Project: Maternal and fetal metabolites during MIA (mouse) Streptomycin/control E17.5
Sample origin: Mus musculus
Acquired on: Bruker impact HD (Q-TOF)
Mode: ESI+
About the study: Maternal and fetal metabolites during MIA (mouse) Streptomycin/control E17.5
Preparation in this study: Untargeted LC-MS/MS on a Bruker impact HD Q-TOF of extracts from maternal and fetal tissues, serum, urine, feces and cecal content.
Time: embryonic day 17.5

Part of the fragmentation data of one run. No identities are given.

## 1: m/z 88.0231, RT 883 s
strong (>30%): 77.9988 86.0015 79.0141 76.9959 86.0273

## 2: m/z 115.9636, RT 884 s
strong (>30%): 115.9632
medium (5-30%): 74.9379 92.9468 105.9353 102.9444
weak (<5%): 104.0111 96.8987 75.9417 97.9333 108.9572 90.9466 91.9546 110.9535 110.9736

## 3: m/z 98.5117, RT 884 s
strong (>30%): 96.0094 87.0036
medium (5-30%): 97.0089 88.0039 95.0104 86.0063 90.9476 78.0012
weak (<5%): 86.9441

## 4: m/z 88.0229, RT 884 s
strong (>30%): 86.0045 88.0266 77.9974 77.0028 74.9997
medium (5-30%): 85.0068

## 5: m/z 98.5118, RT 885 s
strong (>30%): 96.0092 87.0037
medium (5-30%): 97.0094 78.0009 95.0114
weak (<5%): 96.0721

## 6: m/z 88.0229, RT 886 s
strong (>30%): 86.0053 77.9963

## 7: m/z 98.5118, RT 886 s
strong (>30%): 87.0036 96.0090
medium (5-30%): 86.0075 95.0106
weak (<5%): 78.0005 97.0108

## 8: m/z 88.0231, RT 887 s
strong (>30%): 86.0059
medium (5-30%): 78.0010 82.9920 86.0646

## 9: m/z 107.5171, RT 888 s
strong (>30%): 86.0062 95.0119 96.0081 87.0055
medium (5-30%): 88.9512 77.0020 98.0154 97.0104 104.0179 89.9409 94.1227 88.9054

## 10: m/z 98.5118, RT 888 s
strong (>30%): 96.0093 87.0039
medium (5-30%): 86.0063 95.0111
weak (<5%): 90.9472

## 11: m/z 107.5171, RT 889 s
strong (>30%): 86.0051 95.0100 87.0025 96.0094
medium (5-30%): 76.9992 104.0177 77.9974 97.0302 105.0143 86.0783 90.9488 85.9480 94.0102 91.9676

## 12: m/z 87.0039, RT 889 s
strong (>30%): 87.0030 81.9983

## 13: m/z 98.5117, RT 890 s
strong (>30%): 87.0038 96.0086
medium (5-30%): 90.9477 86.0068 77.9986 95.0125
weak (<5%): 97.0101

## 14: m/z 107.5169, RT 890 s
strong (>30%): 86.0060
medium (5-30%): 104.0109 85.0067 95.0107 98.0122 96.0087 95.0682 99.0135 105.0137 93.0171 86.9995 74.9454 98.9973 103.9570

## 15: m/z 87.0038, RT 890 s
strong (>30%): 87.0038
medium (5-30%): 83.0834 85.0048

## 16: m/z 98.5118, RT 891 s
strong (>30%): 87.0042 96.0090
medium (5-30%): 95.0111 90.9473 86.0066 97.0095

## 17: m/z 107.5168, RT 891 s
strong (>30%): 95.0116 87.0039 86.0067
medium (5-30%): 104.0176 96.0091 99.0111 77.0020 99.9477
weak (<5%): 97.9177

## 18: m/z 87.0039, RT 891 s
strong (>30%): 87.0034
medium (5-30%): 77.9984

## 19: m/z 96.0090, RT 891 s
strong (>30%): 96.0080 87.0039
medium (5-30%): 77.9997 81.0297 89.9490
weak (<5%): 85.0040

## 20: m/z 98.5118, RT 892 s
strong (>30%): 96.0090 87.0041
medium (5-30%): 86.0055 90.9479
weak (<5%): 97.0092

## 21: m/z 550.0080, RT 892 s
strong (>30%): 526.9921 527.4943 133.9691
medium (5-30%): 115.9588 538.4978 527.9899 525.9981 538.9984
weak (<5%): 526.4876

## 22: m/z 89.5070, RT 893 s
strong (>30%): 87.0041
medium (5-30%): 86.0061
weak (<5%): 77.9978

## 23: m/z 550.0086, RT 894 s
strong (>30%): 526.9920
medium (5-30%): 133.9693 538.4990 115.9592 527.4929 527.9906
weak (<5%): 247.9300 245.9364 131.9722 525.9997 539.0083

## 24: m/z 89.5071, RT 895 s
strong (>30%): 87.0038
medium (5-30%): 86.0066 77.9979

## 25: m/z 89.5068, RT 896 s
strong (>30%): 87.0038
medium (5-30%): 86.0065

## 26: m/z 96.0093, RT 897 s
strong (>30%): 87.0041 96.0108 86.0064
medium (5-30%): 78.0006 88.9519 90.9462 92.9509

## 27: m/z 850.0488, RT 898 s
strong (>30%): 807.9926 850.0425
medium (5-30%): 809.0166 675.9788 245.9428 563.9599 299.9291 789.9944 543.9614 655.9807 234.9661 807.8846 564.9655 243.9676

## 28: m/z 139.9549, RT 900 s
strong (>30%): 113.9631 131.9729 126.9701 97.9685 116.9752
medium (5-30%): 117.9578 125.9609 84.9393 100.9383 136.9695 90.9469 115.9681 126.0468 118.9443
